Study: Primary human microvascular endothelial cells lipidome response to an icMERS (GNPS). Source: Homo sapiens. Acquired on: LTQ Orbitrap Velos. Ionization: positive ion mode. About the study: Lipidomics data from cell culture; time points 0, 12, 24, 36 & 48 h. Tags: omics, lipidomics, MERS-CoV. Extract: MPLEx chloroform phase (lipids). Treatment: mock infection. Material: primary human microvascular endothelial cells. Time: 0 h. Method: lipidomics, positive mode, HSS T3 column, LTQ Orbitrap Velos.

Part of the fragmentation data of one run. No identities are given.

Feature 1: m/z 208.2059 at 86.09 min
{"mz": [207.1974,208.1006,208.1371,208.1698,208.2063,208.2551],
 "rel_int": [1,1,1,19,100,1]}

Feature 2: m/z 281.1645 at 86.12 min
{"mz": [149.0561,150.0461,151.0912,155.0108,169.0786,181.2181,182.1430,205.0751,206.1000,207.0839,221.2705,238.9487,263.2940,264.2929],
 "rel_int": [15,9,18,2,2,2,2,20,55,100,3,1,12,5]}

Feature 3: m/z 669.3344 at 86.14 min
{"mz": [277.3099,283.2552,295.2907,311.3878,340.0727,369.3037,435.9793,442.3559,550.8593,552.6824,584.5709,609.4199,650.4862,652.1703],
 "rel_int": [7,12,58,11,24,7,6,6,9,6,7,6,19,100]}

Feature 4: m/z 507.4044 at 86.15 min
{"mz": [167.9936,184.0063,191.1074,243.0160,265.9861,271.0487,307.8336,330.6795,333.0865,344.1463,365.2758,421.7588,437.4584,505.4683],
 "rel_int": [44,35,69,100,31,59,30,32,33,34,36,35,36,37]}

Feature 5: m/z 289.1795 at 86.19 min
{"mz": [106.1227,145.1810,163.1575,167.2166,190.9671,219.0358,229.1646,230.0481,231.0632,232.2676,233.2058,246.9534,271.2335,272.1725],
 "rel_int": [100,5,4,6,4,4,82,36,10,5,5,9,29,11]}

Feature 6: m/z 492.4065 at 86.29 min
{"mz": [229.2384,270.2900,345.1512,348.3255,356.0871,357.2151,391.3541,421.2963,429.1763,432.3678,447.3511,461.9183,474.5285,475.4507],
 "rel_int": [16,24,15,38,26,45,38,16,20,29,99,18,100,90]}

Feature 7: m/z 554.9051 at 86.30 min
{"mz": [139.0100,215.9818,228.2780,296.3329,297.3348,298.3387,382.0981,466.4971,531.4203,536.6050],
 "rel_int": [18,17,15,39,100,71,15,16,16,54]}

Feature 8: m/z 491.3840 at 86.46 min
{"mz": [301.1914,319.2217,355.4184,362.1445,431.3145,435.3875,445.5345,455.2202,464.7944,473.5117,474.5015,475.3370,482.3461,483.1530],
 "rel_int": [18,19,16,11,36,97,20,17,25,100,33,12,20,21]}

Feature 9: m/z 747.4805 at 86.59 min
{"mz": [184.0788,301.2031,469.3120,470.2061,606.6273,608.6586,636.3732,662.9650,688.0786,689.4899,704.6538,720.7845,729.1298,730.3969],
 "rel_int": [4,13,100,2,10,1,1,2,1,1,2,1,1,4]}

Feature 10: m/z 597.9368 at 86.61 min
{"mz": [299.2384,312.2957,423.4256,429.2115,475.8482,537.5607,539.3499,540.7156,541.4511,561.4995,564.3497,579.5840,580.5853,581.4509],
 "rel_int": [28,31,36,22,21,42,63,45,22,22,20,81,73,100]}

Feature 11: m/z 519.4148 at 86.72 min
{"mz": [243.2053,253.2419,294.9521,311.1251,351.2645,383.3027,431.3474,435.1013,445.3326,459.3593,461.2651,501.4684,502.1896,510.9164],
 "rel_int": [14,13,14,15,24,25,19,20,17,30,28,100,30,16]}

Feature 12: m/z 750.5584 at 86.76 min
{"mz": [338.4099,361.3027,364.1945,390.3012,470.3246,471.4725,561.5461,607.5493,609.5626,634.6789,662.5607,691.2681,732.6390,733.5345],
 "rel_int": [20,40,47,100,47,22,20,26,25,20,20,35,91,23]}

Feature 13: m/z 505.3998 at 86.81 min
{"mz": [151.0699,248.2804,263.3279,269.3191,305.1422,359.3396,386.1879,420.1586,433.3017,447.3905,459.4758,469.2470,486.5478,496.8884],
 "rel_int": [31,21,36,45,27,23,37,74,42,32,21,58,21,100]}

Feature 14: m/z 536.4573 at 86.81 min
{"mz": [149.0451,261.9065,281.0516,299.0618,302.9086,320.9196,322.9147,358.8441,374.8410,392.8506,417.8578,418.8596,476.8707,477.8742],
 "rel_int": [8,9,16,15,18,23,10,22,11,10,100,16,52,9]}

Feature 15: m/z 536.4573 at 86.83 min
{"mz": [280.9828,299.1214,417.9132,450.8019,475.9505,477.0090,478.0999,479.2537,494.9720,503.1807,504.2220,519.0638,520.0873,528.1426],
 "rel_int": [22,8,5,4,16,19,8,4,4,32,7,100,18,5]}

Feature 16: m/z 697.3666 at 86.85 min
{"mz": [311.3497,312.2841,323.3030,340.1155,398.2890,427.7422,580.7495,599.6744,620.8273,637.7139,639.6307,678.7798,679.5706,680.3632],
 "rel_int": [62,9,100,22,6,6,14,16,7,6,9,14,29,66]}

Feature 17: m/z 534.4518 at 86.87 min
{"mz": [116.0706,144.0959,217.1661,296.7097,401.1587,415.8598,425.7051,474.8719,475.8743,492.8807,521.2068],
 "rel_int": [14,11,10,12,12,40,13,100,17,19,12]}

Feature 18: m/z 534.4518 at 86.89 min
{"mz": [301.1686,309.1316,371.1686,409.0046,416.7828,461.3864,474.0225,475.0692,476.4113,492.5940,499.7015,516.3853,517.4041,518.4230],
 "rel_int": [16,11,11,20,16,20,31,25,13,18,11,100,41,41]}

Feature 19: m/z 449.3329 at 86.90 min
{"mz": [149.1428,150.1141,151.1380,167.1663,289.1137,290.1718,291.2011,307.2928,308.2881,309.2406,391.3077,393.1811,415.3368,432.4564],
 "rel_int": [6,12,10,7,35,89,100,7,51,41,6,7,5,9]}

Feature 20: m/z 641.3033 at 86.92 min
{"mz": [123.0268,267.3198,279.2539,284.3569,340.2075,433.5007,483.5306,505.7101,545.5132,567.2032,581.5603,622.5432,623.6575,624.3979],
 "rel_int": [4,91,5,5,34,8,11,5,4,6,10,10,45,100]}

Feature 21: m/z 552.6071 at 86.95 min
{"mz": [270.2359,296.2842,297.3170,300.3437,352.4113,356.3706,496.2666,534.6196,535.6056],
 "rel_int": [9,75,19,9,12,19,12,100,68]}

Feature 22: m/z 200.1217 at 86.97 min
{"mz": [71.0983,81.9151,84.0931,112.1515,122.1017,125.1014,140.1545,141.0838,153.0858,159.1799,160.0526,164.0946,182.1728,183.2010],
 "rel_int": [7,12,7,19,5,4,56,17,4,52,11,16,100,59]}

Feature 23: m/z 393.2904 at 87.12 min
{"mz": [72.0903,114.1463,149.0758,150.1059,151.1146,154.9780,168.1432,169.1340,262.0461,280.0058,281.1396,333.4017,375.3149,376.2475],
 "rel_int": [13,35,76,92,28,19,25,11,8,75,100,8,33,69]}

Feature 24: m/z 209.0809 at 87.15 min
{"mz": [100.0527,148.9978,149.8228,153.1476,167.0372,191.0192],
 "rel_int": [4,100,1,2,61,95]}

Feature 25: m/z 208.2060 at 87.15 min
{"mz": [207.1944,208.1373,208.1698,208.2063,208.2396],
 "rel_int": [1,1,20,100,1]}

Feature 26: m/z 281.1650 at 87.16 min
{"mz": [113.1521,127.0404,149.0235,150.0271,151.0284,245.0578,276.8118,278.0797],
 "rel_int": [10,10,64,100,94,12,11,11]}

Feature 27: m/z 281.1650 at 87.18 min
{"mz": [149.1207,150.0351,151.0414,163.1834,182.2001,205.0931,206.1247,207.0950,223.2188,239.9096,245.2775,246.2520,263.2390,264.3272],
 "rel_int": [9,13,18,2,2,20,38,100,2,1,3,2,7,5]}

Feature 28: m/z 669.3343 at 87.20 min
{"mz": [277.3008,283.2837,295.3018,311.2692,340.0321,370.2383,436.0301,535.0417,550.8781,552.4517,553.1336,584.1129,650.9238,652.2538],
 "rel_int": [15,27,59,20,21,4,4,7,8,12,5,10,11,100]}

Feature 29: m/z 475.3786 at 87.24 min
{"mz": [141.1447,149.0122,155.1976,289.2594,303.2972,307.2204,317.2704,321.2475,335.3100,419.3753,444.3225,457.3923,458.2307,459.3193],
 "rel_int": [78,26,46,100,55,76,77,61,43,66,34,34,31,56]}

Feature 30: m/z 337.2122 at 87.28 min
{"mz": [141.1047,151.0523,155.1636,159.0419,163.0239,201.1367,223.1213,263.2968,265.2361,292.2144,293.2272,295.2785,319.3253,320.3623],
 "rel_int": [15,21,25,14,17,21,13,46,21,11,43,19,100,81]}

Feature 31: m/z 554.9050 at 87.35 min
{"mz": [270.1438,330.9716,354.3412,357.9237,387.2877,435.2665,469.4142,470.3807,494.4453,495.9065,497.4042,536.7073,537.7758,538.5045],
 "rel_int": [2,2,7,3,2,2,14,16,3,7,5,24,100,11]}

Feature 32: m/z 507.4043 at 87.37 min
{"mz": [107.9182,153.0241,191.1067,225.0041,238.1418,238.9832,243.0139,264.9649,272.7570,282.9749],
 "rel_int": [40,44,100,54,36,44,55,53,46,55]}

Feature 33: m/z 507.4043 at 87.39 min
{"mz": [241.0451,253.1713,271.2015,305.3328,371.2524,395.0776,422.0201,447.4683,448.3577,450.4209,477.3396,489.5740,490.3933,491.2160],
 "rel_int": [13,27,19,18,56,56,19,48,48,15,16,100,36,13]}

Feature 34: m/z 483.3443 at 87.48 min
{"mz": [184.1765,227.1531,255.2699,283.1480,329.2184,399.3127,409.2466,423.2220,427.3407,441.3424,453.1521,465.2378,466.3409,475.1098],
 "rel_int": [17,23,24,16,100,15,18,40,20,15,13,50,97,45]}

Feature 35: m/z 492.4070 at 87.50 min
{"mz": [324.0998,357.1676,380.2917,407.1955,408.8926,412.9590,416.0742,432.3222,434.1774,447.4105,460.2319,474.7434,475.7124,483.7315],
 "rel_int": [14,31,15,18,16,12,17,22,57,88,12,100,52,31]}

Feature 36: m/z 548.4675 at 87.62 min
{"mz": [282.2806,292.3291,297.2745,305.3523,306.2174,326.4001,348.2950,385.1729,409.1852,475.1693,489.2000,490.4867,530.6086,531.5424],
 "rel_int": [17,16,16,17,19,22,22,21,17,20,47,27,100,96]}

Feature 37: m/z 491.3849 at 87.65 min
{"mz": [321.1390,346.3439,347.2676,361.2154,406.0600,429.5275,431.6607,432.3453,433.3805,434.9413,464.5436,473.3365,474.3401,483.1934],
 "rel_int": [18,13,16,21,41,15,48,16,48,32,23,92,38,100]}

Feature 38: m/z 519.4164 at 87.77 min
{"mz": [267.1976,281.3060,361.1850,405.4036,434.1431,459.2464,460.4036,461.3582,462.4714,463.3058,492.5070,501.5649,502.3762,503.2264],
 "rel_int": [27,26,56,28,25,32,25,46,27,29,81,100,70,29]}

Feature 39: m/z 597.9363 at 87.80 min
{"mz": [336.2488,365.3830,441.8439,453.7705,459.5272,512.9139,522.4302,538.7097,539.6339,540.5181,576.4265,579.7392,580.6234,581.4530],
 "rel_int": [26,19,25,15,18,35,22,30,27,16,18,21,100,50]}

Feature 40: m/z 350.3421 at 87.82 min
{"mz": [111.0343,161.1892,215.2540,239.1648,251.2833,275.9799,290.2949,305.1921,307.3750,308.2797,309.0589,332.3298,333.2946,348.1238],
 "rel_int": [21,24,29,46,72,28,34,41,100,20,28,89,72,23]}

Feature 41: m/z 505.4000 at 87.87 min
{"mz": [279.1718,319.3244,357.2764,362.7740,370.9074,406.4021,420.1689,421.3819,445.2433,478.4969,488.7903,489.7790,496.8094,497.4579],
 "rel_int": [23,16,22,22,18,21,21,20,27,21,73,21,100,22]}

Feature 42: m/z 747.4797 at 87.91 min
{"mz": [184.1286,185.0427,301.1742,469.3195,547.4028,606.6232,611.3579,613.5977,649.6324,650.6141,662.3282,687.4366,729.7123,730.6578],
 "rel_int": [3,1,23,100,2,7,1,1,2,2,2,2,2,3]}

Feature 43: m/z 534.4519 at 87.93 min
{"mz": [133.1445,288.9107,356.8480,372.8533,415.8620,474.8726,475.8718,508.5993],
 "rel_int": [11,24,11,11,49,100,26,11]}

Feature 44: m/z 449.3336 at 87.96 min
{"mz": [85.0765,86.1155,141.1293,142.0931,149.0761,151.1699,167.0768,289.1112,290.1919,291.2658,307.2551,308.1943,309.2711,431.4015],
 "rel_int": [49,16,92,85,7,7,5,22,88,100,5,30,41,11]}

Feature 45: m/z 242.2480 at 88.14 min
{"mz": [81.0936,101.1376,143.1319,152.0746,164.9893,169.1808,181.0547,181.9570,182.9857,184.2011,196.2237,197.1576,200.0015,225.0542],
 "rel_int": [3,35,43,2,6,2,2,42,11,100,18,2,6,6]}

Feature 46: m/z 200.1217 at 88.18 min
{"mz": [57.0839,83.0094,98.0984,103.0603,126.1424,140.1588,145.9501,154.1241,158.1474,159.0478,160.2065,165.1133,166.2037,183.0912],
 "rel_int": [14,14,29,41,26,100,11,50,13,25,15,15,12,34]}

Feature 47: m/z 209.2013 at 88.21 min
{"mz": [149.0660,167.0666,191.0885],
 "rel_int": [100,56,81]}

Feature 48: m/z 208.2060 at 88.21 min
{"mz": [207.1957,208.0991,208.1698,208.2063,208.2381],
 "rel_int": [1,1,20,100,1]}

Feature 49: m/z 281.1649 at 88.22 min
{"mz": [104.9928,141.1084,149.0235,150.0271,151.0288,237.8851,239.9029,256.2879,264.2381,265.1596,268.1258],
 "rel_int": [14,8,62,100,73,10,8,11,16,8,9]}

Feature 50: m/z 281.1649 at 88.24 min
{"mz": [149.0347,150.1442,151.1017,168.1717,171.1325,197.2271,205.0732,206.0691,207.0851,221.2257,235.2460,239.1754,245.2948,264.2667],
 "rel_int": [8,12,20,1,2,1,20,41,100,2,3,2,4,2]}

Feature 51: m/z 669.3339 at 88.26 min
{"mz": [277.3179,283.2885,295.3299,311.3168,340.0803,436.1049,550.8254,552.4695,566.8210,609.6108,650.1943,651.6471,652.3611,660.6922],
 "rel_int": [21,21,100,19,32,19,14,24,11,12,14,40,98,8]}

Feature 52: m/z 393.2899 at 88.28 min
{"mz": [71.0821,72.0686,149.1327,150.0879,151.1094,154.9612,167.1485,262.1699,263.1357,279.2548,280.1872,281.2542,375.3287,376.3521],
 "rel_int": [13,9,58,48,43,17,13,16,9,9,56,100,20,58]}

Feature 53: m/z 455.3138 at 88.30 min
{"mz": [125.1099,309.2297,315.2474,329.2384,337.1517,367.4374,368.0916,371.2094,395.2568,396.1949,397.2814,437.3048,438.3282,439.3073],
 "rel_int": [24,36,19,29,28,21,19,42,58,32,57,100,58,33]}

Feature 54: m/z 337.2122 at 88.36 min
{"mz": [80.9928,137.1352,139.1691,154.9729,237.1478,256.9717,275.2560,279.0855,287.3261,291.3174,305.1777,319.3259,320.2674,329.0950],
 "rel_int": [13,26,26,12,8,13,8,8,21,21,14,100,43,13]}

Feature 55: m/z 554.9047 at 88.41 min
{"mz": [297.2679,354.4389,371.2544,420.2623,469.4819,470.4979,473.4674,495.1652,496.4066,497.3899,499.2091,536.7184,537.8419,538.7299],
 "rel_int": [5,4,3,2,13,19,2,4,6,7,2,21,100,4]}

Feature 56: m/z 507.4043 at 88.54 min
{"mz": [91.0265,148.8841,151.8454,167.9954,191.1052,243.0180,264.9629,318.9575,324.3086,334.4069],
 "rel_int": [57,58,50,57,100,95,64,57,82,53]}

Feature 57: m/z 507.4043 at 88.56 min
{"mz": [135.1263,224.9577,253.0605,271.1914,371.3264,395.1974,447.2607,448.4201,449.1638,450.4562,471.4045,477.3084,489.4242,490.3432],
 "rel_int": [19,33,42,17,41,87,100,58,35,20,19,35,93,19]}

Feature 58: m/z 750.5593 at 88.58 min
{"mz": [361.3309,364.3432,387.3282,390.2943,494.1440,573.4825,599.4637,609.8777,615.3806,631.6657,690.4608,707.6013,732.7277,733.6369],
 "rel_int": [58,74,26,100,25,18,22,22,17,24,24,36,83,39]}

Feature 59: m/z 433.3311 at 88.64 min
{"mz": [85.0762,127.0831,141.0733,149.0555,154.1238,273.7326,275.0649,289.0843,293.1594,307.2630,321.0754,323.0645,373.3133,416.2511],
 "rel_int": [53,85,80,30,5,3,100,99,31,28,3,4,3,3]}

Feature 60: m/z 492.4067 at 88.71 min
{"mz": [352.4131,363.3592,368.7493,379.1115,380.1531,404.4141,407.1207,434.4561,447.4044,474.4509,475.4153,483.1558,484.2796,485.5338],
 "rel_int": [9,14,8,16,11,8,15,13,100,60,29,11,28,11]}

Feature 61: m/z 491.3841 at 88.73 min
{"mz": [219.1784,270.2241,310.2862,361.1234,397.2759,407.3889,431.3645,434.2668,435.4052,450.2175,456.4207,473.3895,474.6741,483.5356],
 "rel_int": [17,19,17,19,27,26,35,18,33,19,27,100,18,22]}

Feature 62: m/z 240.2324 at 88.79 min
{"mz": [100.1137,136.1649,154.1945,165.1610,168.2035,169.1831,180.0366,181.1044,182.0941,183.1938,194.1889,207.2291,212.1808,223.2301],
 "rel_int": [75,11,29,10,19,24,75,92,100,26,76,10,17,37]}

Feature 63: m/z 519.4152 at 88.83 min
{"mz": [285.1986,298.9539,319.2552,421.3767,425.4745,434.4245,450.2747,459.2835,461.2535,483.3454,501.4226,502.5004,503.4460,510.9331],
 "rel_int": [20,14,17,14,40,18,15,46,62,31,100,29,15,30]}

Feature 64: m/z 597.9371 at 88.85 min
{"mz": [393.1949,441.3494,481.7401,512.4595,535.8293,537.9915,539.2225,540.3556,553.4609,562.3264,570.4805,579.4120,580.6884,581.4474],
 "rel_int": [17,17,17,29,18,54,23,18,22,20,22,56,100,28]}

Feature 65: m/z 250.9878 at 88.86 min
{"mz": [112.0161,167.9948,176.0539,205.1187,206.0085,223.9771,240.0811,241.9877,250.9880],
 "rel_int": [1,2,3,1,1,19,1,91,100]}

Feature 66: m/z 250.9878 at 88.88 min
{"mz": [119.1180,123.1562,132.1085,140.1745,151.1523,159.1955,176.1971,181.1253,182.1206,191.1438,192.9229,209.2063,218.2294,233.1362],
 "rel_int": [21,38,20,17,17,32,52,21,21,16,37,30,20,100]}

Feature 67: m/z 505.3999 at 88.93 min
{"mz": [235.2625,269.0740,304.3545,345.1889,359.7311,429.1796,461.4816,462.2098,479.3682,486.8013,487.4460,488.8750,497.2372,505.4049],
 "rel_int": [21,20,21,25,27,22,24,25,38,25,100,62,88,64]}

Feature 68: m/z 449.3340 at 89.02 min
{"mz": [99.0850,141.0839,142.1085,143.1364,150.0303,289.1382,290.1341,291.1331,307.2750,308.2822,309.2679,371.4364,391.2389,431.3524],
 "rel_int": [32,100,67,19,12,23,90,87,10,26,33,4,7,10]}

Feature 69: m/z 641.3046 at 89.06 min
{"mz": [157.1660,267.3062,283.3246,340.0143,387.4344,496.7891,524.6132,539.4636,556.2422,581.4473,583.3457,622.2346,623.8375,624.4766],
 "rel_int": [7,90,7,40,9,8,24,10,9,18,9,11,79,100]}

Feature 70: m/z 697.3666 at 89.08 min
{"mz": [305.3725,311.3343,340.0436,425.3600,441.4618,588.9468,599.6489,609.5527,612.1536,637.6466,638.4877,639.2291,678.9980,680.2034],
 "rel_int": [15,57,22,8,9,7,31,13,9,10,16,8,20,100]}

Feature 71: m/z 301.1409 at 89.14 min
{"mz": [141.0570,161.0523,171.1343,212.1904,217.1867,219.0172,241.1478,243.2874,259.9828,261.1900,272.9568,282.2632,283.2877,284.2101],
 "rel_int": [22,5,33,7,8,16,8,17,16,3,5,11,100,16]}

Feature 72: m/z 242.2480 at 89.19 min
{"mz": [111.1328,139.0970,143.1457,144.1116,153.0322,156.0957,166.0710,181.9976,183.0616,184.1518,196.1706,200.0327,202.0975,225.2312],
 "rel_int": [5,5,53,3,2,3,2,70,19,100,21,8,2,9]}

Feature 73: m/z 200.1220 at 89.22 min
{"mz": [56.9703,103.1295,114.0723,118.1130,140.0450,142.0809,154.1886,158.0802,158.9691,182.1430,183.1978],
 "rel_int": [4,23,6,6,48,8,38,16,40,67,100]}

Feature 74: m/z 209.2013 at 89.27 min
{"mz": [139.1658,148.9942,165.1480,167.0155,190.0810,191.0424],
 "rel_int": [9,100,1,50,3,91]}

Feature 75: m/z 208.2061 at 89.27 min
{"mz": [182.1906,208.2062],
 "rel_int": [1,100]}

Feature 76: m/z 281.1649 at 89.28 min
{"mz": [104.9924,149.0235,150.0269,151.0280,244.8329,264.2414,273.2799,281.1668],
 "rel_int": [21,87,94,100,11,16,11,25]}

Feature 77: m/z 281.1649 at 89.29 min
{"mz": [123.1408,147.1008,149.0254,150.0166,151.0746,168.1629,205.0360,206.0788,207.0618,245.2961,246.2322,249.2407,263.3215,264.3154],
 "rel_int": [2,2,9,15,24,2,21,43,100,2,3,2,11,4]}

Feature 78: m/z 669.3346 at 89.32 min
{"mz": [295.2687,311.3701,312.2982,340.0722,436.2299,500.4745,534.8704,550.8794,552.9225,609.7509,611.4702,634.4033,651.4852,652.3938],
 "rel_int": [91,20,7,44,10,6,10,10,7,23,6,11,62,100]}

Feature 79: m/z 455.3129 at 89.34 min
{"mz": [156.9283,227.1650,286.8558,315.3803,371.2643,395.3550,396.4402,397.1986,399.1973,411.3482,414.0692,437.4428,438.3321,439.0490],
 "rel_int": [12,15,13,33,71,14,25,20,11,14,14,100,42,12]}

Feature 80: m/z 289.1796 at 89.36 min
{"mz": [88.9981,106.1261,116.0971,157.1053,185.0147,203.2358,205.0280,229.2575,230.0789,231.1176,243.2646,247.2277,271.3335,272.1731],
 "rel_int": [13,98,6,12,12,14,8,100,27,35,8,11,55,22]}

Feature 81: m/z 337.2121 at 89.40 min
{"mz": [95.1308,191.0812,193.0757,227.1922,233.1345,271.2927,280.2980,281.1855,294.2217,295.1208,305.2657,318.1126,319.3537,320.3285],
 "rel_int": [8,12,5,11,6,6,9,15,8,23,13,19,100,14]}

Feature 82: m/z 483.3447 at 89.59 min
{"mz": [129.1020,227.1344,301.2012,329.4096,330.3564,349.3846,397.8950,399.2790,425.6679,437.3308,441.2458,453.2429,465.4263,466.3799],
 "rel_int": [13,43,10,53,11,8,18,10,27,9,22,20,57,100]}

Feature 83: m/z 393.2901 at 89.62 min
{"mz": [113.1275,137.0316,149.1223,150.1276,151.1425,154.9703,167.1376,168.1255,263.3011,279.0100,280.2177,281.1382,375.3600,376.2750],
 "rel_int": [35,8,35,49,31,17,9,11,11,21,73,100,44,58]}

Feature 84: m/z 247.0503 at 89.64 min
{"mz": [106.9884,124.0849,135.1243,186.9870,188.0758,204.9130,229.8862],
 "rel_int": [1,47,1,100,1,13,22]}

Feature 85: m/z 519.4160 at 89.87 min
{"mz": [119.0990,263.9825,285.3228,371.2637,389.4406,436.4232,448.3623,460.3929,461.4156,474.6719,476.1509,483.6690,484.4916,501.5342],
 "rel_int": [20,16,30,15,18,22,29,27,40,70,17,16,14,100]}

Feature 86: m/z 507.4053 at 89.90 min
{"mz": [105.0334,146.1187,191.1072,216.2676,238.9832,243.0196,247.1011,271.0495,286.7988,308.9944,350.8812,376.0807,456.8353,479.1314],
 "rel_int": [41,37,100,38,42,65,33,50,36,35,37,46,35,43]}

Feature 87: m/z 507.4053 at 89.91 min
{"mz": [191.1585,225.0448,283.0947,364.0952,395.2468,410.3646,422.6659,436.5117,437.2906,447.4486,448.6639,466.3309,490.4533,495.4136],
 "rel_int": [18,16,21,23,85,17,27,34,22,66,91,16,100,17]}

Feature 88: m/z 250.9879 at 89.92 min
{"mz": [167.9938,176.0528,183.1387,223.9773,241.9879,243.0841,250.9882],
 "rel_int": [2,4,1,24,100,1,92]}

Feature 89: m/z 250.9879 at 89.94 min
{"mz": [123.1508,136.0767,139.1755,147.1407,149.1207,154.1725,174.9841,180.2104,181.1767,182.0111,191.1109,193.1889,208.9760,233.2123],
 "rel_int": [15,10,11,11,19,16,15,36,11,13,25,14,24,100]}

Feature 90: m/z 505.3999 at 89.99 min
{"mz": [238.0272,369.0378,369.8135,389.4258,420.0675,420.9044,429.3527,446.4775,447.9439,463.1885,487.4596,488.3327,489.0841,497.2931],
 "rel_int": [13,20,13,17,15,13,15,44,21,25,100,31,30,85]}

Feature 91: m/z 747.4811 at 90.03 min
{"mz": [184.0541,301.1461,469.3328,606.5933,650.5959,672.6466,720.8024,729.9066,730.6913],
 "rel_int": [2,14,100,4,1,1,1,2,1]}
